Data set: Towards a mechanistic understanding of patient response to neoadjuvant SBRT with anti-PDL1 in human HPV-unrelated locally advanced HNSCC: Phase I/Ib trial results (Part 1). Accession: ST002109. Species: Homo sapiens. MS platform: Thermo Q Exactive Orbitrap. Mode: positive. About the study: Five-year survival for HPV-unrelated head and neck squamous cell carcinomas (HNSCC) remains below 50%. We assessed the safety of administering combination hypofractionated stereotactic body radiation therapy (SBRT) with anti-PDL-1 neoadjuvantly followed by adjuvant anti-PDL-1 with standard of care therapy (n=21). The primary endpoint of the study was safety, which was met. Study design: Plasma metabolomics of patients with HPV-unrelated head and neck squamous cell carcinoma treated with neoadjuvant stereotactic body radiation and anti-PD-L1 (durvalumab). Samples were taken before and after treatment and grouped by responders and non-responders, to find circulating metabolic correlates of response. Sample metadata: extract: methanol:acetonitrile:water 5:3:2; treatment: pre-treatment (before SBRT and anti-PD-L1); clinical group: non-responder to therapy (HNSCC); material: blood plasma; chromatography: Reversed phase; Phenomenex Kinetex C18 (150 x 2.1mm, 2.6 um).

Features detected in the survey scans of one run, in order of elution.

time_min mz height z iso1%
0.06 611.166 2.1e4 - -
0.06 148.097 1.9e4 - -
0.08 267.268 2.0e4 - -
0.08 521.136 1.9e4 - -
0.09 169.046 1.9e4 - -
0.09 146.030 1.9e4 - -
0.09 288.004 1.6e4 - -
0.10 129.139 1.9e4 - -
0.10 253.216 2.7e4 - -
0.10 227.022 1.8e4 - -
0.11 207.985 2.6e4 - -
0.11 180.102 2.3e4 - -
0.11 138.995 2.0e4 - -
0.11 188.128 1.9e4 - -
0.11 163.112 1.9e4 - -
0.11 189.087 1.8e4 - -
0.12 215.164 1.8e4 - -
0.13 133.101 2.1e4 - -
0.13 758.221 1.7e4 - -
0.13 211.133 1.9e4 - -
0.17 129.055 9.4e4 - -
0.17 129.102 2.2e4 - -
0.17 300.290 2.2e4 - -
0.17 181.988 2.2e4 - -
0.17 263.149 2.2e4 - -
0.17 196.097 1.9e4 - -
0.17 174.113 2.1e4 - -
0.17 201.148 2.1e4 - -
0.17 113.096 1.6e4 - -
0.18 70.041 2.3e4 - -
0.18 227.164 2.2e4 - -
0.18 73.029 2.2e4 - -
0.18 281.247 1.8e4 - -
0.19 109.065 2.1e4 - -
0.19 269.107 2.1e4 - -
0.19 206.067 1.8e4 - -
0.19 335.119 2.5e4 - -
0.19 447.099 1.8e4 - -
0.20 76.077 1.9e4 - -
0.21 146.060 1.8e4 - -
0.22 129.055 1.1e5 - -
0.22 90.977 3.2e4 - -
0.22 88.113 2.8e4 - -
0.22 102.533 2.8e4 - -
0.22 129.139 2.8e4 - -
0.22 184.097 2.7e4 - -
0.22 429.089 2.1e4 - -
0.22 162.112 2.1e4 - -
0.22 142.123 2.1e4 - -
0.22 140.996 1.9e4 - -
0.22 125.024 1.8e4 - -
0.22 127.058 1.8e4 - -
0.22 118.035 2.2e4 - -
0.23 159.065 1.9e4 - -
0.24 146.030 1.9e4 - -
0.24 78.000 2.2e4 - -
0.26 730.245 2.6e4 - -
0.26 138.995 1.8e4 - -
0.26 129.091 2.3e4 - -
0.26 611.188 2.3e4 - -
0.26 595.135 2.2e4 - -
0.26 201.148 2.1e4 - -
0.26 221.117 2.1e4 - -
0.26 521.137 1.9e4 - -
0.27 179.107 2.6e4 - -
0.27 227.022 2.0e4 - -
0.27 668.177 1.8e4 - -
0.27 211.133 1.7e4 - -
0.28 87.005 2.1e4 - -
0.28 108.056 1.9e4 - -
0.29 179.143 1.9e4 - -
0.29 171.076 2.0e4 - -
0.30 69.071 2.3e4 - -
0.31 90.508 2.0e4 - -
0.31 169.035 1.7e4 - -
0.32 168.055 2.1e4 - -
0.33 121.040 2.7e4 - -
0.33 210.061 2.4e4 - -
0.33 71.050 2.3e4 - -
0.33 120.081 2.1e4 - -
0.33 148.097 2.1e4 - -
0.33 632.191 1.8e4 - -
0.33 125.024 1.7e4 - -
0.33 83.040 1.7e4 - -
0.33 335.119 2.8e4 - -
0.33 762.179 2.3e4 - -
0.33 140.996 2.0e4 - -
0.33 174.957 2.0e4 - -
0.35 125.043 2.1e4 - -
0.35 182.058 1.7e4 - -
0.35 138.986 1.8e4 - -
0.36 611.164 2.4e4 - -
0.36 411.093 2.3e4 - -
0.36 197.117 2.1e4 - -
0.36 267.268 1.9e4 - -
0.37 146.030 2.1e4 - -
0.37 159.006 2.1e4 - -
0.37 196.097 2.0e4 - -
0.37 188.128 1.9e4 - -
0.37 150.055 1.8e4 - -
0.38 113.097 2.0e4 - -
0.40 116.972 2.3e4 - -
0.40 99.014 3.2e4 - -
0.40 129.102 2.2e4 - -
0.40 207.985 2.1e4 - -
0.40 146.961 1.9e4 - -
0.40 129.074 1.9e4 - -
0.40 119.086 1.8e4 - -
0.40 151.087 1.6e4 - -
0.41 102.536 1.3e5 - -
0.41 215.164 2.1e4 - -
0.41 227.164 2.1e4 - -
0.41 190.979 2.0e4 - -
0.41 126.537 2.0e4 - -
0.41 142.123 2.0e4 - -
0.41 200.092 1.9e4 - -
0.41 613.163 1.8e4 - -
0.41 76.077 1.7e4 - -
0.42 120.066 2.5e4 - -
0.42 281.247 1.8e4 - -
0.42 168.102 2.2e4 - -
0.42 148.097 1.9e4 - -
0.44 225.185 2.2e4 - -
0.44 200.201 2.2e4 - -
0.44 168.055 2.0e4 - -
0.45 129.055 1.1e5 - -
0.45 337.075 2.9e4 - -
0.45 213.148 2.3e4 - -
0.45 210.061 2.2e4 - -
0.45 198.001 2.0e4 - -
0.45 138.995 2.0e4 - -
0.45 188.128 1.8e4 - -
0.46 131.070 2.5e4 - -
0.46 159.065 2.0e4 - -
0.46 172.170 2.0e4 - -
0.46 124.041 1.9e4 - -
0.46 117.103 1.9e4 - -
0.47 85.085 2.3e4 - -
0.48 164.071 2.2e4 - -
0.48 137.132 2.1e4 - -
0.48 72.938 1.8e4 - -
0.48 168.055 2.0e4 - -
0.50 184.097 2.4e4 - -
0.50 70.041 2.1e4 - -
0.50 118.032 1.9e4 - -
0.50 163.112 1.9e4 - -
0.51 125.043 2.3e4 - -
0.51 166.050 2.1e4 - -
0.51 730.244 2.6e4 - -
0.52 181.988 2.6e4 - -
0.53 90.508 2.7e4 - -
0.54 158.981 1.2e5 - -
0.54 81.017 1.0e5 - -
0.55 106.024 3.6e5 - -
0.55 170.012 3.6e5 - -
0.55 174.991 3.3e5 - -
0.55 302.003 3.0e5 - -
0.55 136.008 2.4e5 - -
0.55 67.511 2.2e5 - -
0.55 103.521 1.8e5 - -
0.55 90.020 1.6e5 - -
0.55 177.024 1.5e5 - -
0.55 146.500 1.4e5 - -
0.55 185.983 1.0e5 - -
0.55 177.051 3.2e5 - -
0.55 193.002 2.7e5 - -
0.55 101.028 2.7e5 - -
0.55 157.028 2.7e5 - -
0.55 107.040 2.6e5 - -
0.55 177.007 2.5e5 - -
0.55 209.043 2.4e5 - -
0.55 157.005 2.4e5 - -
0.55 163.003 2.4e5 - -
0.55 225.503 2.3e5 - -
0.55 286.942 2.2e5 - -
0.55 204.990 2.2e5 - -
0.55 74.976 2.1e5 - -
0.55 177.518 2.0e5 - -
0.55 288.052 2.0e5 2 48
0.55 133.968 2.0e5 - -
0.55 113.529 1.9e5 - -
0.55 144.992 1.9e5 - -
0.55 118.548 1.8e5 - -
0.55 172.046 1.8e5 - -
0.55 158.012 1.7e5 - -
0.55 136.001 1.7e5 - -
0.55 137.987 1.6e5 - -
0.55 325.061 1.5e5 - -
0.55 92.042 1.5e5 - -
0.55 119.995 1.4e5 - -
0.55 145.497 1.4e5 - -
0.55 92.542 1.4e5 - -
0.55 174.995 1.3e5 - -
0.55 229.938 1.2e5 - -
0.55 155.505 1.1e5 - -
0.55 184.003 9.7e4 - -
0.55 198.011 9.3e4 - -
0.55 119.988 7.3e4 - -
0.56 111.537 3.6e5 - -
0.56 143.004 2.9e5 - -
